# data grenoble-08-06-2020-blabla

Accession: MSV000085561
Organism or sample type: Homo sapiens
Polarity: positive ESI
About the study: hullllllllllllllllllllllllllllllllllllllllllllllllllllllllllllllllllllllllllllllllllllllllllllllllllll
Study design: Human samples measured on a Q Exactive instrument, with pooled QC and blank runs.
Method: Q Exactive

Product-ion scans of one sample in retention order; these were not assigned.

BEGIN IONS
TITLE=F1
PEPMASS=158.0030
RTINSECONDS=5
146.9613 9
129.9790 10
128.9508 8
125.0026 100
111.9686 15
106.9923 25
97.0080 38
78.9976 10
70.9425 9
55.9352 13
END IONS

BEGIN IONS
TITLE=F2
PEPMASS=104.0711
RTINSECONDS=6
104.0710 18
60.0816 6
58.0660 100
END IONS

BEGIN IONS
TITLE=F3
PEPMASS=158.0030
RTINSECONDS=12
146.9614 8
129.9790 6
128.9508 7
125.0027 100
111.9687 9
106.9923 27
97.0081 43
78.9977 11
70.9425 6
55.9352 15
END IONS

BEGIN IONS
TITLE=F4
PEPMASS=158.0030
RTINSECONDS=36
153.9558 6
146.9612 12
128.9506 8
125.0026 100
111.9685 8
106.9922 25
97.0080 43
78.9976 11
70.9425 6
55.9352 16
END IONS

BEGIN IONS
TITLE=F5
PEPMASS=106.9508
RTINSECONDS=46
96.9527 8
88.9908 100
76.0104 8
70.9804 47
END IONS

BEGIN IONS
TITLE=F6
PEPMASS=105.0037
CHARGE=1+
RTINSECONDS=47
105.0036 100
89.9931 3
86.9933 63
68.9829 30
END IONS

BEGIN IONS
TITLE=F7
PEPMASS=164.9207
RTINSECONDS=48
96.9222 100
67.5774 5
62.9825 32
END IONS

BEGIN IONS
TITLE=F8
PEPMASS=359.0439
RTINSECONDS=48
359.0431 100
301.0379 7
269.0481 25
232.8963 10
204.0243 6
199.9905 9
132.0031 8
112.8960 6
96.9222 25
62.9825 10
END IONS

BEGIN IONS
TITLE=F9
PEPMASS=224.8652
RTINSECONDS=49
164.9305 4
135.0029 5
116.9925 9
104.9926 55
98.9194 100
96.9222 83
80.9484 4
62.9825 3
END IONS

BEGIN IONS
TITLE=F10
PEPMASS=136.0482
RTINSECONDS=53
136.0482 100
125.0803 3
115.9843 3
92.1052 2
91.0544 4
END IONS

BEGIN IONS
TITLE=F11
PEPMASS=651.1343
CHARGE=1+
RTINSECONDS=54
651.1332 100
359.0432 54
315.0797 87
301.0383 4
287.0588 5
269.0483 18
204.0243 5
199.9905 7
132.0034 6
62.9825 5
END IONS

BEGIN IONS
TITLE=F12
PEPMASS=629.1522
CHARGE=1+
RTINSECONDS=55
629.1516 60
337.0615 100
315.0796 15
279.0560 9
247.0664 3
204.0243 12
203.0766 5
175.0454 3
146.0189 4
132.0032 8
END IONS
